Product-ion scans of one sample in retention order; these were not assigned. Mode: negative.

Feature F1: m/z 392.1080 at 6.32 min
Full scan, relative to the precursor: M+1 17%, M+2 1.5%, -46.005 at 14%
msms = [(68.995,347),(112.985,999)]

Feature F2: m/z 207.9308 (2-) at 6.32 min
msms = [(74.008,42),(75.219,41),(82.812,47),(87.924,819),(88.932,87),(95.721,41),(103.919,999),(104.927,130),(105.935,64),(118.943,79),(123.946,107),(125.491,47),(179.936,236)]

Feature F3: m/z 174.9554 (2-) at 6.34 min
msms = [(118.965,191),(146.960,999),(174.956,104)]

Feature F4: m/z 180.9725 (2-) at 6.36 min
msms = [(68.995,76),(86.985,71),(92.992,82),(112.985,999),(136.983,319),(180.972,55)]

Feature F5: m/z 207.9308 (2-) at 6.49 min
msms = [(52.814,49),(70.601,48),(87.924,859),(103.919,999),(104.370,47),(104.927,127),(105.935,121),(106.942,85),(118.942,83),(123.945,80),(150.723,54),(166.061,56),(169.569,50),(175.827,53),(179.935,264),(181.479,54),(203.100,49),(223.151,47)]

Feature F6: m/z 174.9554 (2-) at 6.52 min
msms = [(118.965,186),(146.960,999),(174.955,107)]

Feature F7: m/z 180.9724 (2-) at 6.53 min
msms = [(68.995,53),(86.985,91),(92.993,91),(112.984,999),(136.983,270),(180.973,82)]

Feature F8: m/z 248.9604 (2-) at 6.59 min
msms = [(68.995,88),(112.984,999),(152.977,71),(154.973,500)]

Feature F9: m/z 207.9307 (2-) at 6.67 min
msms = [(54.656,57),(56.791,47),(67.655,52),(67.808,49),(74.421,52),(79.557,48),(87.924,833),(103.919,999),(104.019,46),(104.927,102),(105.935,82),(106.942,69),(110.278,54),(120.958,58),(123.946,113),(145.931,53),(155.901,45),(179.936,202)]

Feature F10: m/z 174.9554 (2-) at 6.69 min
msms = [(118.965,196),(146.960,999),(174.955,106)]

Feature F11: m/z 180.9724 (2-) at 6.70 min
msms = [(68.995,78),(86.985,67),(92.993,98),(112.984,999),(136.983,286),(180.973,72)]

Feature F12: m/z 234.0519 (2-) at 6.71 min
msms = [(98.024,639),(137.035,85),(234.052,999)]

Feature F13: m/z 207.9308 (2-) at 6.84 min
msms = [(61.766,52),(75.308,46),(85.093,54),(87.020,56),(87.924,874),(88.932,81),(96.023,54),(103.919,999),(104.927,145),(105.750,53),(105.936,103),(106.943,68),(118.942,60),(123.946,148),(133.890,60),(166.061,58),(179.935,247)]

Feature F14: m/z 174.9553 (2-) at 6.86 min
msms = [(118.965,188),(146.960,999),(174.955,105)]

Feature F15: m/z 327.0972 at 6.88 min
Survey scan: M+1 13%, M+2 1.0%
msms = [(68.994,430),(112.984,999)]

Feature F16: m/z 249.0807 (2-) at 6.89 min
msms = [(112.985,355),(137.035,85),(154.973,87),(170.097,84),(213.104,999)]

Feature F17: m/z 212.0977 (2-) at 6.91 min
msms = [(107.036,21),(122.023,23),(137.035,438),(138.041,30),(152.045,44),(153.052,111),(168.085,95),(169.091,295),(170.097,35),(194.087,25),(212.097,999)]

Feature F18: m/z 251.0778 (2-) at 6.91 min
msms = [(60.207,48),(137.034,72),(170.097,61),(213.104,999),(259.127,43)]

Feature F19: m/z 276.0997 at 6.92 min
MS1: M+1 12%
msms = [(61.987,999),(198.849,42),(212.094,190)]

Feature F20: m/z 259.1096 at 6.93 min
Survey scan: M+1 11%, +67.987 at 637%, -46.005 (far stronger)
msms = [(68.388,122),(75.312,163),(83.147,153),(197.555,157),(213.103,999),(229.152,157)]

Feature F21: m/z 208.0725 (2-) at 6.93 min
msms = [(107.036,25),(122.024,33),(137.035,492),(152.046,227),(165.066,425),(190.062,45),(208.072,999)]

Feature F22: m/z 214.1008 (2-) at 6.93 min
msms = [(108.040,49),(123.027,53),(137.035,553),(138.038,999),(139.044,67),(153.051,143),(154.056,311),(167.106,88),(169.091,50),(170.095,477),(171.101,852),(195.090,49),(196.097,58)]

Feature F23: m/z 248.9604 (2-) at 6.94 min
msms = [(68.994,42),(112.984,452),(137.035,72),(154.973,124),(170.097,51),(213.104,999)]

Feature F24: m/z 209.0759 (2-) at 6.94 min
msms = [(137.035,180),(138.038,285),(152.045,69),(153.050,130),(165.066,58),(166.070,350),(191.066,30),(209.076,999)]

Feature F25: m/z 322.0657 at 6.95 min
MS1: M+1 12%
msms = [(68.995,632),(104.038,51),(112.984,999),(212.096,53),(224.853,50)]

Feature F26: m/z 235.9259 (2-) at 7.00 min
msms = [(87.924,627),(88.932,134),(90.948,53),(101.940,92),(102.948,311),(103.919,999),(104.927,65),(105.934,85),(106.942,107),(123.945,56),(145.930,109),(146.937,359),(164.930,165),(182.940,54),(190.928,146)]

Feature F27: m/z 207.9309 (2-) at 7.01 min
msms = [(87.924,93),(103.919,66),(122.023,57),(137.035,977),(152.046,459),(161.071,48),(165.066,999),(190.062,75)]

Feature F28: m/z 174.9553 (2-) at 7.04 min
msms = [(118.965,213),(146.960,999),(174.955,104)]

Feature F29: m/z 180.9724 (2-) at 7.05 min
msms = [(68.995,76),(86.985,81),(92.993,99),(112.984,999),(136.983,344),(180.972,79)]

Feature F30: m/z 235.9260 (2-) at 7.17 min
msms = [(87.924,596),(88.932,126),(90.947,59),(101.940,49),(102.948,407),(103.919,999),(104.927,71),(105.934,60),(106.942,92),(123.945,59),(145.930,105),(146.937,477),(164.931,180),(190.927,128)]

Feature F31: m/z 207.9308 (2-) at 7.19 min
msms = [(53.576,46),(53.789,48),(85.424,53),(87.924,870),(88.932,100),(103.919,999),(104.927,115),(105.935,109),(118.943,98),(123.946,109),(137.035,173),(152.046,91),(165.066,201),(179.936,234),(181.509,58)]

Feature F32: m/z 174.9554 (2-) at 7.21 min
msms = [(118.965,213),(146.960,999),(174.956,104)]

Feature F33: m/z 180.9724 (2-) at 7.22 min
msms = [(68.995,85),(86.985,64),(92.993,86),(112.984,999),(136.982,312),(180.973,67)]

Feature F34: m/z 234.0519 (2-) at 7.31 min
msms = [(97.016,35),(98.024,748),(137.035,110),(191.045,46),(234.052,999)]

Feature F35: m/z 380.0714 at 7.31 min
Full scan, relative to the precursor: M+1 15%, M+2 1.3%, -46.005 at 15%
msms = [(68.995,447),(112.984,999)]

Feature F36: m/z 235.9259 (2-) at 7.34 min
msms = [(87.924,552),(88.932,173),(90.948,71),(98.023,80),(100.028,62),(101.940,66),(102.948,350),(103.919,999),(105.935,84),(106.943,117),(123.945,61),(145.930,57),(146.938,379),(164.930,126),(190.927,103)]

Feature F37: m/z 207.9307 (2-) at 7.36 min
msms = [(57.040,56),(59.386,52),(59.559,58),(70.312,50),(87.924,859),(103.919,999),(104.927,100),(105.935,108),(106.943,48),(123.945,90),(127.351,51),(171.006,55),(179.936,277)]

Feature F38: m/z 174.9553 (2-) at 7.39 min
msms = [(118.965,197),(146.960,999),(174.955,94)]

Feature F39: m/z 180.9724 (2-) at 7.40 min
msms = [(68.995,73),(86.985,94),(92.993,96),(112.984,999),(136.983,291),(180.974,57)]

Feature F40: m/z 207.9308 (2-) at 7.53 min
msms = [(51.273,56),(66.559,56),(78.528,53),(79.446,49),(87.924,891),(88.932,103),(90.759,50),(92.564,50),(103.919,999),(104.927,152),(105.934,58),(106.942,85),(118.943,60),(123.945,91),(145.930,68),(147.541,55),(179.935,211),(201.567,52)]

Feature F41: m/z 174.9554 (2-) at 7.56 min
msms = [(118.965,185),(146.960,999),(174.956,101)]

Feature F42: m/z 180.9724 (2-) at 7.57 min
msms = [(68.994,83),(86.985,52),(92.992,73),(112.985,999),(136.983,321),(180.972,88)]

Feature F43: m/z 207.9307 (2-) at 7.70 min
msms = [(55.540,45),(56.114,48),(81.256,55),(87.924,805),(88.932,105),(89.148,49),(103.919,999),(104.927,121),(105.935,110),(123.946,107),(127.248,56),(156.860,52),(166.061,53),(179.936,214),(203.464,64)]

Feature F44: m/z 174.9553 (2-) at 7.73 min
msms = [(118.965,185),(146.960,999),(174.955,101)]

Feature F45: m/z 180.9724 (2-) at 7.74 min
msms = [(68.995,62),(86.985,85),(92.993,94),(112.985,999),(136.983,288),(180.973,72)]

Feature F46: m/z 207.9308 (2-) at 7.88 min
msms = [(83.452,58),(87.924,805),(88.932,48),(103.919,999),(104.926,80),(105.935,82),(106.942,67),(109.199,44),(118.942,65),(123.945,109),(166.178,49),(179.935,242)]

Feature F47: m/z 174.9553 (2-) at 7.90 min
msms = [(118.965,166),(146.960,999),(174.955,88)]

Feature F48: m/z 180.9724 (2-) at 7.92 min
msms = [(68.995,65),(86.985,92),(92.992,117),(112.984,999),(136.983,311),(180.972,95)]

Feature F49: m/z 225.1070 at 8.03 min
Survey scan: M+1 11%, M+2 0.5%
msms = [(137.035,580),(152.045,63),(182.101,161),(225.107,999)]

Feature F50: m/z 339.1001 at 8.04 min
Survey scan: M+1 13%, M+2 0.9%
msms = [(68.995,437),(112.984,999)]

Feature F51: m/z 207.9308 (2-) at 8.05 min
msms = [(51.235,59),(54.506,51),(60.292,55),(79.902,53),(82.866,56),(87.924,849),(103.919,999),(104.927,122),(105.935,95),(106.943,66),(118.942,124),(123.945,97),(153.185,51),(165.065,73),(179.936,271),(220.947,64)]

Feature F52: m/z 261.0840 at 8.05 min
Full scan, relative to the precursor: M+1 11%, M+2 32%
msms = [(137.034,151),(182.100,43),(225.107,999)]

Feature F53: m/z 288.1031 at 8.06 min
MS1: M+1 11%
msms = [(61.987,999),(224.099,56)]

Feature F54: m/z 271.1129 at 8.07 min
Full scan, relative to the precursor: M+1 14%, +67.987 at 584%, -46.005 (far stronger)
msms = [(52.698,122),(65.356,119),(74.826,119),(78.916,138),(124.293,120),(127.479,121),(137.034,154),(165.221,127),(167.543,110),(225.107,999)]

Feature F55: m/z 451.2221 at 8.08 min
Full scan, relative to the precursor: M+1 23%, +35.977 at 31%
msms = [(51.027,70),(59.956,76),(111.946,89),(133.877,87),(137.035,198),(173.915,79),(225.107,999)]

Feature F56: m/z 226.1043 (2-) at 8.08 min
msms = [(108.040,47),(137.035,745),(138.038,999),(152.045,51),(153.049,89),(182.101,60),(183.104,390),(208.100,65)]

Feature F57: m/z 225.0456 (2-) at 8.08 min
msms = [(107.036,44),(137.035,999),(152.045,106),(182.101,292)]

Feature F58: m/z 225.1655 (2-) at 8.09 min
msms = [(107.037,52),(137.035,999),(152.045,110),(182.101,250)]

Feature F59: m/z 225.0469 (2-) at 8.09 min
msms = [(137.035,999),(152.046,111),(182.101,227)]

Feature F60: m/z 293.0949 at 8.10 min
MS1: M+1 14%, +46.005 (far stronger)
msms = [(137.035,222),(182.101,64),(225.107,999)]

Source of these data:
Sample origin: Homo sapiens
MS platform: Thermo Q Exactive HF hybrid Orbitrap
Study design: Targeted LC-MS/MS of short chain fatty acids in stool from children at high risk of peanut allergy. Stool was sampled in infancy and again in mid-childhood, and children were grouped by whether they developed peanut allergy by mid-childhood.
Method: reversed phase C18, negative mode, targeted PRM, derivatized SCFA
Time: infancy
Clinical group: no peanut allergy
Material: stool
Sample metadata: chromatography: Reversed phase; Acquity BEH C18 (150 x 2mm, 1.7um)
Study: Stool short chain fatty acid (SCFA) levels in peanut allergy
